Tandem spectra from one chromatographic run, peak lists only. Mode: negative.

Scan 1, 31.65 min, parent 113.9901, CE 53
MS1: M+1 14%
s over 30%: [91.993, 84.992, 69.999, 68.996]

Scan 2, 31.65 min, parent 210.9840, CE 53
s over 30%: [204.141, 104.857, 68.996, 68.971]

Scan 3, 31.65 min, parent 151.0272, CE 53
s over 30%: [121.508, 97.103, 92.089, 91.990, 59.244, 57.308]

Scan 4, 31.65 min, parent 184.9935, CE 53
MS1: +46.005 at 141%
s over 30%: [68.996]
m 5 to 30%: [70.000, 53.042, 52.974]

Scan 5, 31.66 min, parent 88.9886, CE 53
s over 30%: [66.998, 66.907, 60.025, 60.022]

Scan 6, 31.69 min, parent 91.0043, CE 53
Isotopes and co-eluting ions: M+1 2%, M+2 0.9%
s over 30%: [85.807, 50.692]

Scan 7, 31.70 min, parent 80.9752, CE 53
s over 30%: [67.190, 65.217, 59.895, 53.258]

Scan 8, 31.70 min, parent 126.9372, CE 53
s over 30%: [82.947]
m 5 to 30%: [95.888, 91.991]

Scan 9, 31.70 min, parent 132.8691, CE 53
s over 30%: [132.869, 115.005, 71.014, 68.996]
m 5 to 30%: [112.987, 78.004, 72.994, 71.011, 53.965]

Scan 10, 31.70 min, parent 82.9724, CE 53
s over 30%: [78.470, 65.832, 58.171, 51.284]

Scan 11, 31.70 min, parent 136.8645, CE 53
s over 30%: [136.864]
m 5 to 30%: [82.828, 65.999, 63.174, 61.865, 56.836, 55.267, 53.658]

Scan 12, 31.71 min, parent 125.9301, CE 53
s over 30%: [125.930, 91.991, 89.925, 74.112, 73.390, 57.601]

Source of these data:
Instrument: Thermo Q Exactive Orbitrap
Preparation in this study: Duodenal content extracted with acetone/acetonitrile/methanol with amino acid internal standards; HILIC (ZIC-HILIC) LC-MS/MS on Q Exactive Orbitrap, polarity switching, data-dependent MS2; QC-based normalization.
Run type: pooled QC
Sample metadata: sample source: Quality Control; treatment group: Quality Control; chromatography: HILIC; Merck SeQuant ZIC-HILIC (150 x 2.1 mm, 5 µm); material: Duodenum
Dataset: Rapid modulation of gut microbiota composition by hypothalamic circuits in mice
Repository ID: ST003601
